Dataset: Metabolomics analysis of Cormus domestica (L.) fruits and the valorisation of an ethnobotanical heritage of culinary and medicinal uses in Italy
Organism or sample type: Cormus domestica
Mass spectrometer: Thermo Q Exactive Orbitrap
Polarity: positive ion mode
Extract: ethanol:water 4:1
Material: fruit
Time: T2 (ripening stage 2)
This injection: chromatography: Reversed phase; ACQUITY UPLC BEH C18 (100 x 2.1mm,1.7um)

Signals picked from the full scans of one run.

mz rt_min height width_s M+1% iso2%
390.2888 11.05 1.1e6 1 - -
444.4042 11.05 1.0e6 2 - -
409.2709 11.06 7.5e6 2 25 9
141.9583 11.06 1.3e6 17 - -
737.5166 11.06 3.4e6 2 45 -
781.5429 11.06 2.1e6 2 56 -
732.5611 11.06 1.1e6 2 - -
693.4904 11.07 4.0e6 2 38 -
688.5351 11.07 1.3e6 2 48 -
649.4643 11.08 4.5e6 2 43 8
644.5084 11.08 1.2e6 2 48 -
605.4381 11.08 5.6e6 2 35 8
473.3595 11.08 1.9e6 2 29 -
600.4832 11.08 1.2e6 2 - -
561.4121 11.09 5.0e6 2 38 -
517.3858 11.09 4.2e6 2 32 -
556.4570 11.09 1.1e6 2 - -
338.3413 11.10 1.6e6 2 28 -
449.2891 11.11 8.1e6 2 27 6
487.2450 11.11 1.4e6 2 30 -
861.5476 11.11 1.3e6 2 51 -
841.5789 11.11 1.2e6 2 49 -
338.2837 11.11 1.2e6 2 37 -
536.6122 11.12 2.2e6 3 44 -
324.3257 11.19 5.3e6 2 23 -
346.3076 11.19 3.3e6 2 24 -
149.0230 11.20 2.1e6 4 - -
141.9583 11.20 1.3e6 7 - -
704.6154 11.24 1.9e6 7 47 -
350.3413 11.24 1.6e6 2 26 -
312.3257 11.25 2.1e6 2 27 -
334.3076 11.25 1.8e6 2 21 -
419.3146 11.26 9.1e6 5 - -
397.3307 11.26 1.1e6 2 - -
553.4068 11.27 1.3e6 2 - -
420.3181 11.28 2.6e6 5 - -
457.2708 11.28 1.8e6 7 35 -
149.0229 11.28 2.5e6 2 - -
478.3885 11.28 2.5e6 7 32 -
464.3729 11.28 2.4e6 8 - -
141.9582 11.28 1.2e6 2 - -
579.4225 11.30 2.1e6 2 35 -
383.3991 11.30 1.1e6 2 - -
376.2972 11.31 1.2e6 2 34 -
441.3721 11.32 2.6e6 2 35 -
149.0229 11.32 2.3e6 3 - -
162.9914 11.32 1.1e6 3 - -
149.0229 11.34 2.0e6 2 - -
455.3125 11.35 4.1e6 6 30 -
149.0230 11.38 2.1e6 6 - -
513.4118 11.43 1.1e6 2 - -
469.3854 11.43 1.1e6 2 - -
141.9583 11.47 1.1e6 3 - -
427.3778 11.48 7.7e6 2 29 -
465.3336 11.48 2.8e6 2 25 -
444.4043 11.48 2.5e6 2 28 -
472.4355 11.48 2.4e6 2 28 -
149.0229 11.49 1.9e6 3 - -
352.3570 11.50 2.5e6 2 31 -
374.3389 11.50 1.9e6 2 28 -
536.1648 11.51 1.7e6 2 48 27
447.3441 11.53 3.3e6 5 31 -
141.9583 11.53 1.1e6 4 - -
469.3283 11.53 3.9e6 2 29 -
149.0230 11.54 1.7e6 3 - -
162.9914 11.54 1.0e6 4 - -
427.3777 11.56 3.6e6 2 25 -
394.3463 11.56 3.4e6 2 28 -
465.3335 11.56 1.5e6 2 27 -
472.4356 11.56 1.4e6 2 - -
441.3332 11.58 2.4e6 2 33 -
141.9583 11.59 1.1e6 3 - -
368.3881 11.61 1.7e6 2 - -
390.3701 11.61 1.2e6 2 30 -
887.7298 11.62 1.5e6 7 62 -
149.0229 11.63 1.5e6 6 - -
619.5263 11.64 1.1e6 5 46 -
149.0228 11.67 1.5e6 2 - -
149.0229 11.70 1.6e6 2 - -
469.3283 11.71 1.6e6 2 37 -
610.1836 11.73 5.3e6 2 57 37
615.1388 11.73 1.2e6 2 56 41
149.0229 11.75 1.7e6 3 - -
747.5890 11.75 1.3e6 4 47 -
631.5740 11.77 1.4e6 2 47 -
141.9583 11.78 1.1e6 4 - -
619.5265 11.79 1.2e6 5 - -
149.0229 11.81 1.5e6 3 - -
141.9583 11.81 1.0e6 2 - -
861.6568 11.84 3.2e6 8 62 20
645.5421 11.85 2.4e6 5 49 -
657.5056 11.85 1.1e6 3 54 -
149.0230 11.86 1.6e6 4 - -
149.0230 11.90 1.7e6 9 - -
684.2022 11.93 2.4e6 2 58 44
162.9914 11.93 1.2e6 5 - -
304.2996 12.00 1.9e6 3 - -
631.3506 12.00 1.8e6 3 44 -
606.4721 12.01 9.7e6 3 41 10
592.4565 12.01 8.6e6 2 33 7
